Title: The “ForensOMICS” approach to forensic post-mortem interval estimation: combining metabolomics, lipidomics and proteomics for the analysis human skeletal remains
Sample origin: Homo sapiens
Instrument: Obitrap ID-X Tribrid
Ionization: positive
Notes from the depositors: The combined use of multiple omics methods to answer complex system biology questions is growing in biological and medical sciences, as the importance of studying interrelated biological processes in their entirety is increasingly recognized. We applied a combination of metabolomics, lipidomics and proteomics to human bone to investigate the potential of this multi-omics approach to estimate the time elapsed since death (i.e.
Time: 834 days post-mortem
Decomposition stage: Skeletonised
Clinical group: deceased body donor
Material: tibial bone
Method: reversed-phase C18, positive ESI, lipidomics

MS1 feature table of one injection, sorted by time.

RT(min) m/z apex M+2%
9.88 940.7960 2.4e5 -
9.88 640.6253 1.9e5 -
9.88 848.7332 1.9e5 -
9.89 842.6992 1.9e5 -
9.91 914.7794 2.2e5 -
9.92 706.6328 9.3e5 -
9.92 625.6240 5.6e5 -
9.92 666.6509 4.5e5 -
9.92 671.5653 3.2e5 -
9.92 607.6206 2.9e5 -
9.92 881.1176 2.3e5 -
9.94 680.8073 2.1e5 -
9.94 656.4549 1.9e5 -
9.95 829.7163 9.4e5 -
9.95 822.5738 4.3e5 -
9.95 945.6532 4.2e5 -
9.95 508.4583 2.3e5 -
9.95 542.4265 1.9e5 -
9.95 378.3317 1.8e5 -
9.96 540.4112 9.8e5 -
9.96 1168.8499 9.8e5 -
9.96 776.5736 9.8e5 -
9.96 1036.7723 9.7e5 -
9.96 880.1145 9.7e5 -
9.96 672.4900 9.2e5 -
9.96 1080.7984 9.0e5 -
9.96 535.9028 8.6e5 -
9.96 876.6615 7.7e5 -
9.96 747.5677 7.5e5 -
9.96 568.4016 7.5e5 -
9.96 924.1397 7.4e5 -
9.96 1124.8253 7.3e5 -
9.96 692.6668 7.2e5 -
9.96 878.6415 7.2e5 -
9.96 863.7527 7.0e5 -
9.96 674.6448 6.7e5 -
9.96 534.3882 6.6e5 -
9.96 728.5912 6.3e5 -
9.96 858.6027 6.3e5 -
9.96 727.0263 6.3e5 -
9.96 1184.8446 6.3e5 -
9.96 844.0853 6.1e5 -
9.96 905.6963 6.1e5 -
9.96 548.5044 5.9e5 -
9.96 519.0430 5.9e5 -
9.96 756.7448 5.4e5 -
9.96 760.5415 5.4e5 -
9.96 705.0138 5.2e5 -
9.96 1096.7927 4.9e5 -
9.96 524.3755 4.5e5 -
9.96 746.5267 4.4e5 -
9.96 761.5475 4.3e5 -
9.96 965.7178 4.3e5 -
9.96 994.7551 4.3e5 -
9.96 593.0887 4.2e5 -
9.96 864.6264 4.1e5 -
9.96 627.1024 4.0e5 -
9.96 421.3534 4.0e5 -
9.96 793.0656 3.9e5 -
9.96 549.0630 3.8e5 -
9.96 520.3335 3.8e5 -
9.96 367.2702 3.8e5 -
9.96 700.5578 3.7e5 -
9.96 572.4641 3.5e5 -
9.96 436.4008 3.5e5 -
9.96 652.6230 3.3e5 -
9.96 1053.7704 3.3e5 -
9.96 660.5701 3.3e5 -
9.96 656.5317 2.9e5 -
9.97 796.7027 8.8e5 -
9.97 902.1277 5.2e5 -
9.97 949.7238 4.9e5 -
9.97 908.7875 4.7e5 -
9.97 621.7712 4.5e5 -
9.97 836.7327 4.2e5 -
9.97 612.4283 4.1e5 -
9.97 436.3641 4.1e5 -
9.97 674.5029 3.5e5 -
9.97 837.0925 3.5e5 -
9.97 834.7186 3.4e5 -
9.97 392.3383 3.2e5 -
9.97 539.3850 3.1e5 -
9.97 728.7103 3.1e5 -
9.97 465.3783 2.8e5 -
9.97 666.1318 2.2e5 -
9.97 612.5045 1.9e5 -
9.98 768.6714 7.0e5 -
9.98 580.4304 5.1e5 -
9.98 581.6237 4.8e5 -
9.98 888.1123 4.6e5 -
9.98 966.8335 3.3e5 -
9.98 602.9451 2.2e5 -
9.98 444.3334 2.1e5 -
9.98 718.5293 1.9e5 -
10.00 778.5478 8.9e5 -
10.00 742.6930 7.9e5 -
10.00 550.4200 6.9e5 -
10.00 794.6875 6.7e5 -
10.00 554.0597 6.5e5 -
10.00 800.5610 6.4e5 -
10.00 682.9996 6.2e5 -
10.00 696.5931 6.0e5 -
10.00 844.5872 5.5e5 -
10.00 536.4040 5.3e5 -
10.00 582.3865 5.3e5 -
10.00 774.7376 5.0e5 -
10.00 702.5013 4.9e5 -
10.00 921.6908 4.7e5 -
10.00 488.3597 4.6e5 -
10.00 476.3074 4.6e5 -
10.00 668.9847 4.5e5 -
10.00 528.4377 4.4e5 -
10.00 563.7384 4.3e5 -
10.00 483.8791 4.3e5 -
10.00 509.6993 4.1e5 -
10.00 686.5049 4.1e5 -
10.00 524.4529 4.0e5 -
10.00 569.0702 3.7e5 -
10.00 815.0782 3.7e5 -
10.00 779.0488 3.7e5 -
10.00 992.8499 3.6e5 -
10.00 480.3903 3.5e5 -
10.00 865.7679 3.5e5 -
10.00 642.4798 3.5e5 -
10.00 835.6218 3.5e5 -
10.00 642.4450 3.3e5 -
10.00 968.1663 3.3e5 -
10.00 666.4673 3.3e5 -
10.00 407.3377 3.1e5 -
10.00 859.1043 3.1e5 -
10.00 572.9343 2.9e5 -
10.00 453.3629 2.6e5 -
10.00 602.4736 2.6e5 -
10.00 379.3623 2.4e5 -
10.00 717.5562 2.3e5 -
10.00 498.4012 2.2e5 -
10.02 773.7345 6.3e5 -
10.02 1140.8203 3.6e5 -
10.02 818.6473 2.7e5 -
10.02 747.6481 2.4e5 -
10.02 729.5959 1.9e5 -
10.02 745.5870 1.9e5 -
10.02 804.6056 1.8e5 -
10.03 907.7788 5.4e5 -
10.03 924.6419 1.9e5 -
10.04 958.8073 9.8e5 -
10.04 960.8218 9.5e5 27
10.04 862.7493 9.0e5 -
10.04 994.8646 5.3e5 -
10.04 644.6351 4.4e5 -
10.04 795.6912 4.0e5 -
10.04 880.6159 3.8e5 -
10.04 1020.8801 3.4e5 -
10.04 911.7307 3.3e5 -
10.04 937.7464 2.8e5 -
10.04 732.6298 2.3e5 -
10.04 624.9580 2.0e5 -
10.04 835.7213 1.9e5 -
10.05 904.7601 8.1e5 -
10.05 909.7156 1.9e5 -
10.05 443.3378 1.9e5 -
10.06 665.5918 5.7e5 -
10.09 529.4623 8.3e5 -
10.09 930.7758 5.9e5 -
10.09 724.6248 4.2e5 -
10.09 545.4573 2.5e5 -
10.09 473.3999 2.4e5 -
10.09 636.5569 1.9e5 -
10.10 651.6484 6.8e5 -
10.10 853.7283 1.8e5 -
10.11 847.2936 3.4e5 48
10.11 727.6431 3.0e5 -
10.11 598.4897 2.0e5 -
10.12 931.7787 4.6e5 -
10.12 784.7032 3.5e5 -
10.12 624.5718 3.3e5 -
10.12 846.2926 3.3e5 -
10.12 725.6278 3.0e5 -
10.12 893.7216 2.8e5 -
10.12 676.6609 2.8e5 -
10.12 583.7453 2.3e5 -
10.12 756.6722 2.2e5 -
10.12 642.5159 2.2e5 -
10.12 642.4452 2.0e5 -
10.13 646.6114 3.0e5 -
10.13 637.1150 2.9e5 -
10.13 506.4730 2.2e5 -
10.13 910.1251 1.9e5 -
10.15 889.7681 7.0e5 -
10.16 690.6376 9.4e5 13
10.16 713.7140 3.4e5 -
10.18 867.7219 5.0e5 -
10.18 366.3166 4.1e5 -
10.18 822.6662 3.2e5 -
10.19 942.8117 7.9e5 -
10.19 843.7287 4.3e5 -
10.20 666.6402 6.5e5 -
10.20 796.6507 6.1e5 -
10.20 368.3323 2.3e5 -
10.20 722.6096 2.3e5 -
10.21 681.6872 6.3e5 -
10.21 680.6664 1.9e5 -
10.22 841.7080 8.5e5 -
10.22 816.7077 6.6e5 -
10.23 784.6713 2.2e5 -
10.23 645.5611 2.2e5 -
10.24 915.7837 8.1e5 -
10.24 943.8154 5.1e5 -
10.24 830.8112 2.2e5 -
10.25 1008.3080 2.7e5 89
10.27 506.3935 2.2e5 -
10.28 708.6297 7.0e5 -
10.28 383.3320 5.2e5 -
10.28 651.7907 2.2e5 -
10.30 764.6742 2.1e5 -
10.31 860.7342 3.7e5 -
10.32 861.6719 5.7e5 -
10.32 562.5354 5.3e5 -
10.32 887.7524 4.8e5 -
10.32 639.6483 4.1e5 -
10.32 866.0986 3.8e5 -
10.32 924.7435 3.1e5 -
10.32 869.7224 3.1e5 -
10.32 838.8165 3.1e5 -
10.32 757.0365 3.0e5 -
10.32 590.5877 2.5e5 -
10.32 508.4575 2.3e5 -
10.32 685.5574 2.2e5 -
10.32 674.5022 2.2e5 -
10.32 542.4259 2.2e5 -
10.32 627.4371 2.2e5 -
10.32 511.4406 2.1e5 -
10.32 876.7645 2.1e5 -
10.32 902.7798 2.0e5 -
10.34 723.6195 5.7e5 22
10.34 886.7491 5.1e5 -
10.34 720.6870 1.9e5 -
10.36 841.7082 6.3e5 21
10.36 684.6289 2.8e5 -
10.36 752.6128 2.6e5 -
10.36 810.7549 2.3e5 -
10.37 796.6505 5.3e5 -
10.37 554.5411 4.6e5 -
10.38 825.5855 9.9e5 -
10.39 940.7952 5.0e5 -
10.39 912.7652 3.9e5 -
10.39 686.7024 2.5e5 -
10.39 583.7452 1.9e5 -
10.39 641.7782 1.9e5 -
10.40 373.3687 6.3e5 -
10.41 835.6205 2.1e5 -
10.41 461.3645 1.8e5 -
10.41 487.3614 1.8e5 -
10.43 893.7986 6.8e5 -
10.43 658.6507 4.1e5 -
10.43 711.5697 3.8e5 -
10.43 737.5731 3.2e5 -
10.43 704.6532 1.8e5 -
10.44 671.5769 7.6e5 -
10.44 707.6173 3.5e5 -
10.44 668.6558 3.4e5 -
10.44 866.7761 3.2e5 -
10.44 754.8074 2.7e5 -
10.45 743.6336 2.2e5 -
10.45 569.0694 2.1e5 -
10.46 694.6826 2.5e5 -
10.46 920.3118 1.9e5 -
10.47 753.8044 7.4e5 -
10.47 706.6140 6.5e5 -
10.47 758.6687 5.2e5 -
10.47 648.6300 2.6e5 -
10.47 738.7454 2.5e5 -
10.47 688.6018 2.1e5 -
10.47 510.3668 2.1e5 -
10.47 921.3110 2.1e5 -
10.48 772.6849 3.7e5 -
10.48 736.6515 3.3e5 -
10.48 787.6969 2.2e5 -
10.48 709.7185 2.0e5 -
10.48 723.7344 2.0e5 -
10.49 778.8168 8.7e5 20
10.49 855.7437 3.8e5 -
10.49 1169.8543 3.6e5 -
10.49 771.5955 2.6e5 -
10.49 836.7338 2.4e5 -
10.49 804.8327 2.1e5 -
10.49 602.9442 2.0e5 -
10.49 921.6924 2.0e5 -
10.50 798.7547 6.7e5 -
10.50 753.6926 4.8e5 -
10.50 685.7343 3.0e5 -
10.50 738.6742 2.3e5 -
10.50 779.0495 2.2e5 -
10.50 832.7607 2.1e5 -
10.50 572.9343 1.9e5 -
10.53 754.6962 1.8e5 -
10.54 862.7493 4.5e5 -
10.54 932.7908 2.3e5 -
10.54 504.3683 2.0e5 -
10.54 778.6898 1.9e5 -
10.55 724.6607 5.5e5 -
10.55 896.7401 3.4e5 -
10.55 704.5449 2.7e5 -
10.56 1083.3285 3.0e5 59
10.56 1082.3263 2.7e5 -
10.58 539.7191 2.0e5 -
10.60 696.5932 1.9e5 -
10.62 724.7702 1.8e5 -
10.63 895.7368 4.9e5 -
10.63 871.7405 3.9e5 -
10.63 722.6454 3.1e5 -
10.63 707.6090 2.7e5 -
10.63 972.7720 2.4e5 -
10.63 704.6924 2.2e5 -
10.63 487.3619 1.9e5 -
10.63 1185.8489 1.9e5 -
10.63 778.6720 1.8e5 -
10.64 685.5542 9.8e5 -
10.64 612.4276 3.2e5 -
10.65 921.7513 4.9e5 -
10.66 636.4468 3.5e5 -
10.66 665.7972 2.6e5 -
10.66 366.3169 2.1e5 -
10.66 583.7452 1.9e5 -
10.66 612.5051 1.8e5 -
10.67 674.6429 4.2e5 -
10.67 881.7591 2.2e5 -
10.67 511.4406 2.0e5 -
10.68 850.6976 2.5e5 -
10.68 524.4166 2.1e5 -
10.68 718.6697 2.0e5 -
10.69 812.6551 9.8e5 13
10.69 840.6865 6.8e5 19
10.69 368.3324 6.4e5 -
10.69 736.6603 5.6e5 -
10.70 726.6978 8.2e5 -
10.70 869.7388 8.0e5 -
10.70 824.6824 6.5e5 22
10.70 799.6060 4.3e5 -
10.70 813.6204 2.5e5 -
10.70 598.4896 2.1e5 -
10.72 1000.8021 2.1e5 -
10.74 651.7907 2.1e5 -
10.75 646.6504 4.8e5 -
10.75 686.6435 4.5e5 44
10.75 756.6871 2.8e5 -
10.76 915.7839 7.8e5 -
10.76 898.7558 3.7e5 -
10.76 893.7205 2.9e5 -
10.76 768.5757 2.3e5 -
10.76 931.6362 2.1e5 -
10.76 684.6292 2.1e5 -
10.76 888.6137 1.9e5 -
10.76 805.5726 1.8e5 -
10.78 383.3321 9.4e5 -
10.78 943.8154 8.4e5 -
10.78 840.8324 7.7e5 21
10.78 700.5577 2.5e5 -
10.78 994.3312 2.1e5 64
10.79 919.7355 2.5e5 -
10.82 838.7855 6.2e5 -
10.82 810.7550 5.7e5 -
10.82 836.7704 3.0e5 -
10.83 884.7747 3.5e5 -
10.83 824.6824 3.2e5 -
10.83 822.6946 2.5e5 -
10.85 368.3324 4.5e5 -
10.85 869.7388 4.3e5 -
10.85 708.6299 3.9e5 -
10.85 1133.3142 2.7e5 -
10.85 492.8664 2.4e5 -
10.85 1158.3452 2.2e5 -
10.85 504.7028 2.0e5 -
10.85 642.1129 1.9e5 -
10.87 689.5846 3.4e5 -
10.87 519.7120 1.8e5 -
10.87 709.6326 2.2e5 -
10.87 885.7773 2.1e5 -
10.87 1156.3447 2.1e5 -
10.89 864.8017 2.9e5 -
10.90 649.5926 2.7e5 -
10.90 687.5696 2.3e5 -
10.90 857.7588 2.0e5 -
10.91 923.7676 5.1e5 -
10.91 897.7528 4.7e5 -
10.91 665.5874 4.3e5 -
10.91 554.4631 3.8e5 -
10.91 666.6766 3.4e5 -
10.91 1169.8532 3.3e5 -
10.91 862.7863 2.5e5 -
10.91 504.3682 2.2e5 -
10.91 1097.7967 2.0e5 -
10.91 487.3616 2.0e5 -
10.91 641.7781 2.0e5 -
10.91 443.3374 1.9e5 -
10.92 786.7856 7.7e5 -
10.92 682.6141 4.1e5 -
10.92 883.7071 3.8e5 -
10.92 710.7028 3.3e5 -
10.92 510.0342 1.9e5 -
